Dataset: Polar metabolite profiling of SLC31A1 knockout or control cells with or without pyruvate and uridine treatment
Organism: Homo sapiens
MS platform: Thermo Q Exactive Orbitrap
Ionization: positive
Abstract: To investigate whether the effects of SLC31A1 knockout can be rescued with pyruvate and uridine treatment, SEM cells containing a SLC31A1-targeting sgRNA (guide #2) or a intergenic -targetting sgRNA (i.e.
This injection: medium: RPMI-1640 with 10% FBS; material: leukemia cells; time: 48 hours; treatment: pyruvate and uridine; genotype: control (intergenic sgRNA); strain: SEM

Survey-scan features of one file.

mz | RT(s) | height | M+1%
120.100 | 415 | 8.9e4 | -
510.144 | 415 | 8.6e4 | -
259.056 | 415 | 8.6e4 | -
316.101 | 415 | 7.9e4 | -
538.140 | 415 | 7.7e4 | -
428.138 | 415 | 7.6e4 | -
151.050 | 415 | 7.2e4 | -
640.031 | 415 | 6.9e4 | -
512.159 | 415 | 6.8e4 | -
288.070 | 415 | 6.6e4 | -
383.100 | 415 | 6.5e4 | -
135.055 | 415 | 5.8e4 | -
343.063 | 415 | 5.8e4 | -
357.091 | 415 | 5.8e4 | -
482.149 | 415 | 5.7e4 | -
398.127 | 415 | 5.5e4 | -
319.080 | 415 | 5.5e4 | -
269.113 | 415 | 4.9e4 | -
205.118 | 415 | 4.3e4 | -
345.080 | 417 | 1.9e5 | -
217.118 | 417 | 1.3e5 | -
466.154 | 417 | 7.3e4 | -
361.075 | 417 | 6.9e4 | -
301.102 | 417 | 5.8e4 | -
140.034 | 417 | 5.5e4 | -
287.123 | 417 | 5.5e4 | -
328.063 | 417 | 5.3e4 | -
527.097 | 417 | 5.0e4 | -
335.107 | 417 | 4.6e4 | -
297.068 | 418 | 1.9e5 | -
302.086 | 418 | 1.4e5 | -
424.107 | 418 | 1.4e5 | -
261.144 | 418 | 1.1e5 | -
298.052 | 418 | 8.2e4 | -
374.106 | 418 | 6.2e4 | -
413.066 | 418 | 6.0e4 | -
175.090 | 418 | 5.2e4 | -
156.102 | 420 | 3.5e5 | -
160.133 | 420 | 3.5e5 | -
167.154 | 420 | 3.0e5 | -
154.050 | 420 | 1.7e5 | -
442.098 | 420 | 1.6e5 | -
327.069 | 420 | 9.7e4 | -
582.145 | 420 | 8.4e4 | -
318.080 | 420 | 8.4e4 | -
380.154 | 420 | 7.0e4 | -
464.091 | 420 | 6.8e4 | -
344.057 | 420 | 5.1e4 | -
233.065 | 421 | 1.6e5 | -
138.055 | 421 | 1.5e5 | -
315.118 | 421 | 1.2e5 | -
257.186 | 421 | 1.1e5 | -
166.050 | 421 | 1.0e5 | -
302.097 | 421 | 1.0e5 | -
279.058 | 421 | 1.0e5 | -
211.071 | 421 | 8.0e4 | -
140.070 | 421 | 7.9e4 | -
136.039 | 421 | 6.8e4 | -
139.039 | 421 | 6.5e4 | -
367.060 | 421 | 5.0e4 | -
176.092 | 423 | 1.8e5 | -
373.074 | 423 | 9.8e4 | -
462.159 | 423 | 7.8e4 | -
329.085 | 423 | 7.2e4 | -
181.049 | 423 | 7.2e4 | -
348.099 | 423 | 6.1e4 | -
293.086 | 423 | 5.8e4 | -
228.086 | 423 | 5.3e4 | -
183.029 | 424 | 2.2e5 | -
263.064 | 424 | 2.1e5 | -
163.111 | 424 | 1.0e5 | -
121.087 | 424 | 9.9e4 | -
485.070 | 424 | 9.4e4 | -
386.167 | 424 | 8.7e4 | -
490.154 | 424 | 7.8e4 | -
309.136 | 424 | 7.6e4 | -
172.116 | 424 | 6.7e4 | -
417.064 | 424 | 6.4e4 | -
159.185 | 424 | 6.1e4 | -
219.019 | 424 | 5.2e4 | -
116.038 | 426 | 2.4e5 | -
389.122 | 426 | 1.6e5 | -
652.185 | 426 | 8.2e4 | -
340.122 | 426 | 6.3e4 | -
235.100 | 426 | 5.2e4 | -
116.077 | 427 | 1.4e5 | -
85.028 | 427 | 1.2e5 | -
158.092 | 427 | 1.1e5 | -
179.034 | 427 | 8.7e4 | -
179.081 | 427 | 7.7e4 | -
262.965 | 427 | 7.3e4 | -
194.102 | 427 | 5.5e4 | -
294.054 | 427 | 5.2e4 | -
120.030 | 427 | 4.6e4 | -
116.074 | 429 | 3.4e5 | -
157.097 | 429 | 2.4e5 | -
253.104 | 429 | 1.5e5 | -
533.130 | 429 | 1.2e5 | -
149.044 | 429 | 1.0e5 | -
244.093 | 429 | 9.9e4 | -
116.064 | 429 | 9.3e4 | -
141.139 | 429 | 8.0e4 | -
96.044 | 429 | 7.8e4 | -
187.180 | 429 | 6.2e4 | -
274.274 | 429 | 5.8e4 | -
203.055 | 429 | 5.5e4 | -
648.190 | 429 | 5.3e4 | -
207.124 | 429 | 5.0e4 | -
462.091 | 429 | 4.8e4 | -
347.096 | 430 | 3.7e5 | -
241.154 | 430 | 3.0e5 | -
209.044 | 430 | 2.4e5 | -
279.070 | 430 | 2.3e5 | -
130.159 | 430 | 2.2e5 | -
555.109 | 430 | 2.0e5 | -
367.048 | 430 | 1.8e5 | -
289.072 | 430 | 1.7e5 | -
155.034 | 430 | 1.5e5 | -
173.044 | 430 | 1.3e5 | -
113.023 | 430 | 1.1e5 | -
165.113 | 430 | 1.1e5 | -
389.030 | 430 | 9.4e4 | -
515.119 | 430 | 8.3e4 | -
130.123 | 430 | 8.2e4 | -
175.071 | 430 | 7.2e4 | -
445.976 | 430 | 7.0e4 | -
199.060 | 430 | 6.7e4 | -
71.012 | 430 | 6.5e4 | -
261.060 | 432 | 2.7e5 | -
141.018 | 432 | 1.9e5 | -
296.130 | 432 | 1.4e5 | -
213.160 | 432 | 7.8e4 | -
121.063 | 432 | 6.1e4 | -
158.117 | 432 | 4.8e4 | -
475.154 | 432 | 4.6e4 | -
170.117 | 432 | 4.5e4 | -
319.062 | 433 | 3.0e5 | -
152.047 | 433 | 1.9e5 | -
333.128 | 433 | 1.5e5 | -
301.031 | 433 | 1.2e5 | -
234.077 | 433 | 1.0e5 | -
326.084 | 433 | 9.7e4 | -
399.068 | 433 | 9.5e4 | -
499.066 | 433 | 8.7e4 | -
496.147 | 433 | 6.1e4 | -
138.091 | 433 | 5.8e4 | -
171.185 | 433 | 4.2e4 | -
188.075 | 433 | 4.0e4 | -
189.123 | 435 | 1.4e5 | -
169.061 | 435 | 1.2e5 | -
366.051 | 435 | 8.1e4 | -
140.126 | 435 | 7.2e4 | -
547.127 | 435 | 7.1e4 | -
75.055 | 435 | 5.5e4 | -
155.071 | 435 | 4.8e4 | -
120.069 | 436 | 1.5e5 | -
233.134 | 436 | 1.1e5 | -
118.065 | 436 | 8.7e4 | -
129.092 | 436 | 6.4e4 | -
194.113 | 436 | 5.6e4 | -
119.049 | 438 | 2.4e5 | -
147.044 | 438 | 2.1e5 | -
428.092 | 438 | 1.6e5 | -
144.096 | 438 | 1.5e5 | -
198.076 | 438 | 7.2e4 | -
399.144 | 438 | 6.7e4 | -
229.199 | 438 | 6.1e4 | -
124.087 | 439 | 4.0e5 | -
187.071 | 439 | 3.8e5 | -
156.075 | 439 | 3.4e5 | -
165.087 | 439 | 3.0e5 | -
222.116 | 439 | 1.8e5 | -
153.066 | 439 | 1.7e5 | -
377.087 | 439 | 1.3e5 | -
257.090 | 439 | 9.2e4 | -
369.078 | 439 | 7.3e4 | -
466.153 | 439 | 6.0e4 | -
202.180 | 439 | 5.9e4 | -
200.103 | 439 | 5.7e4 | -
191.111 | 439 | 5.2e4 | -
384.138 | 439 | 4.9e4 | -
201.051 | 441 | 1.9e5 | -
786.157 | 441 | 1.3e5 | -
120.061 | 441 | 7.0e4 | -
256.079 | 441 | 5.2e4 | -
130.061 | 441 | 5.0e4 | -
214.180 | 441 | 4.4e4 | -
290.268 | 441 | 4.3e4 | -
190.035 | 442 | 3.2e5 | -
128.071 | 442 | 3.1e5 | -
327.102 | 442 | 1.6e5 | -
229.154 | 442 | 7.5e4 | -
218.085 | 442 | 6.1e4 | -
123.079 | 442 | 5.9e4 | -
233.113 | 444 | 1.5e5 | -
318.117 | 444 | 1.1e5 | -
146.081 | 444 | 1.1e5 | -
150.027 | 444 | 4.0e4 | -
344.096 | 445 | 9.6e4 | -
250.988 | 445 | 8.3e4 | -
